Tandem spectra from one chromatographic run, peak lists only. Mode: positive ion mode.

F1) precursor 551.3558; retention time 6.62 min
90.9751:5 109.1052:6 115.0540:5 126.9799:6 162.0131:6 182.8947:11 262.9306:6 266.2249:5 268.1670:7 271.1972:9 443.2363:8 465.2389:9 478.1368:5 551.3560:100

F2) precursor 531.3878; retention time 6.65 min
80.9509:6 184.8927:11 191.0005:6 211.0432:5 225.1293:6 240.0775:5 390.9731:5 395.1021:6 401.0540:5 465.9169:6 473.3171:6 500.7471:7 529.3843:8 531.3859:100

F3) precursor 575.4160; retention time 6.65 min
128.9505:6 184.0730:6 186.0601:5 238.9056:6 254.9068:5 285.8567:5 294.1342:5 302.8691:5 321.1508:5 342.9883:5 437.1855:6 489.8488:5 515.3758:5 575.4193:100

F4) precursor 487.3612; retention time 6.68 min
171.0218:2 188.9817:1 199.9458:2 252.1640:1 283.2712:1 284.8131:1 309.1563:1 330.9868:1 344.8970:1 426.2288:1 429.3213:2 484.4763:2 485.3440:2 487.3594:100

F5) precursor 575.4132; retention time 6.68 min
101.0691:2 153.0490:2 173.1310:2 217.0804:3 233.1460:2 266.1779:3 299.1240:4 308.2328:3 317.2114:2 357.1378:2 391.3106:2 412.0442:4 571.9506:3 575.4110:100

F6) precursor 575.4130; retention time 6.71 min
86.1017:3 93.0667:3 133.0894:4 167.0542:3 311.1191:3 359.2536:2 379.2512:3 387.0245:3 405.1328:3 443.3182:3 487.3720:3 501.0863:4 573.3671:3 575.4149:100

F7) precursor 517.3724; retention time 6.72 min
118.0756:11 158.0629:11 191.0419:13 198.9957:12 210.9338:10 217.9551:11 225.0395:9 252.8768:16 257.2703:18 281.0532:26 287.1565:10 301.1514:9 515.3469:13 517.3742:100

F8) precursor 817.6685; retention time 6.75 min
86.0954:11 125.0000:2 184.0732:100 185.0767:10 272.0863:2 333.1849:2 380.1465:2 386.1363:3 400.2220:2 476.7721:2 477.1763:2 814.6504:2

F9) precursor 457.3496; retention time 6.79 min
109.0652:8 135.0783:5 212.2044:14 213.2073:5 214.2044:9 230.0544:8 242.8418:6 249.7790:8 251.0931:8 258.9681:8 285.2314:5 299.0693:6 329.2098:7 457.3484:100

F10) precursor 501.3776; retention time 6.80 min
156.9860:11 158.9613:38 172.9815:9 249.1091:16 281.0886:10 288.1543:9 291.2685:10 295.0186:14 336.0980:12 417.3287:9 437.2062:14 498.4718:11 499.3347:9 501.3781:100

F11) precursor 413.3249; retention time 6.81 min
134.0357:8 149.0190:6 169.9881:5 184.8895:6 206.2031:6 220.0507:6 226.1809:8 233.0680:6 295.1732:5 343.8174:5 349.9802:9 398.1938:9 411.3202:6 413.3209:100

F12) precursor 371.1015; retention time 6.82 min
88.0755:12 91.0566:17 167.0595:10 266.9987:56 267.9990:16 281.0508:22 285.0119:100 287.0068:11 299.0646:17 304.0272:14 355.0671:24 357.0699:13 368.4287:27 369.3052:51

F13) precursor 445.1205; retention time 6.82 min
75.0417:6 90.9764:8 168.0557:4 171.0453:5 187.1128:6 225.0440:8 227.0415:6 260.0324:8 343.0151:5 359.0266:12 360.0345:8 377.2504:6 411.2633:4 443.3355:100

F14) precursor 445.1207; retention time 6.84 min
146.9602:4 149.0518:7 153.1267:5 156.9477:4 184.8880:4 185.8910:5 201.8693:5 293.8771:4 342.9975:6 343.1703:4 377.2394:3 377.2746:4 443.2063:3 443.3340:100

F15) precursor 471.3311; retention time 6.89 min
135.0013:6 167.1416:6 182.9277:5 220.9839:5 240.2280:8 248.9497:6 258.2371:6 285.0106:6 303.8321:6 311.1778:5 320.1138:7 331.2285:7 428.3628:8 471.3289:100

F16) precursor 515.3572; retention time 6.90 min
89.0572:9 124.0478:7 128.9534:11 135.0406:8 184.8913:19 255.0609:8 256.2715:13 283.2511:8 287.1056:10 333.8468:7 362.1347:7 446.1331:8 512.5042:13 515.3572:100

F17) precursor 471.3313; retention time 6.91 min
80.9469:19 82.0260:8 148.9718:9 150.9944:12 154.0999:12 159.0383:7 163.9944:8 164.1515:8 186.1134:8 200.9485:9 377.2309:7 462.0854:12 469.3470:14 471.3307:100

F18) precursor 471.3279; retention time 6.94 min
123.0417:7 132.9862:13 184.8917:8 200.9561:12 214.9327:8 230.2426:13 240.2249:13 283.2679:12 388.0067:8 389.2122:8 396.4103:10 415.3044:8 469.3291:11 471.3289:100

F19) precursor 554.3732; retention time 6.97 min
80.9481:14 175.1458:12 180.0565:12 223.8950:12 226.9534:18 275.1557:15 283.2631:72 309.0815:16 311.2954:100 333.2053:16 395.3075:13 411.3929:12 551.3447:16 554.3684:75

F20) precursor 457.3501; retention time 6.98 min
130.9996:8 149.0480:11 158.9615:7 184.2051:9 184.8871:11 227.1998:6 235.1277:6 315.1568:10 373.1041:7 412.3210:7 443.3603:8 455.2772:17 455.7667:7 457.3478:100

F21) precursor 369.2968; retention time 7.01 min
95.0794:7 111.1144:5 121.0648:5 130.9709:7 135.0046:5 178.0530:6 207.0964:7 237.1106:12 268.9753:6 282.1439:7 285.0129:6 299.0602:11 327.2874:5 369.3003:100

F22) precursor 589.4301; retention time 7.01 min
80.9514:9 111.0076:10 121.0973:10 138.0541:10 159.9707:8 161.0162:9 175.0350:11 184.8866:12 189.0918:10 252.8832:15 331.0729:9 334.2731:8 587.5498:13 589.4254:100

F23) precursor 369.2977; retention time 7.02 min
86.0606:4 88.0798:5 91.0586:8 98.1029:3 121.1029:3 184.8895:14 189.0855:4 191.1404:3 266.9968:3 282.2838:3 284.8137:3 285.0107:8 310.3177:15 369.2964:100

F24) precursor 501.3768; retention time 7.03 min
90.9766:23 144.9842:5 158.9643:19 159.9649:5 186.9933:5 226.9544:8 240.2300:7 262.8586:7 283.1057:6 311.1503:5 329.1743:5 447.3417:5 461.2451:5 501.3758:100

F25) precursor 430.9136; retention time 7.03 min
80.9480:16 90.9751:54 158.9646:100 161.1647:12 183.9855:11 226.9518:86 244.0829:13 298.1438:13 311.2738:12 315.1891:12 428.2257:14 428.3381:12 428.8733:13 429.3216:23

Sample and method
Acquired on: maXis
Run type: blank
Method: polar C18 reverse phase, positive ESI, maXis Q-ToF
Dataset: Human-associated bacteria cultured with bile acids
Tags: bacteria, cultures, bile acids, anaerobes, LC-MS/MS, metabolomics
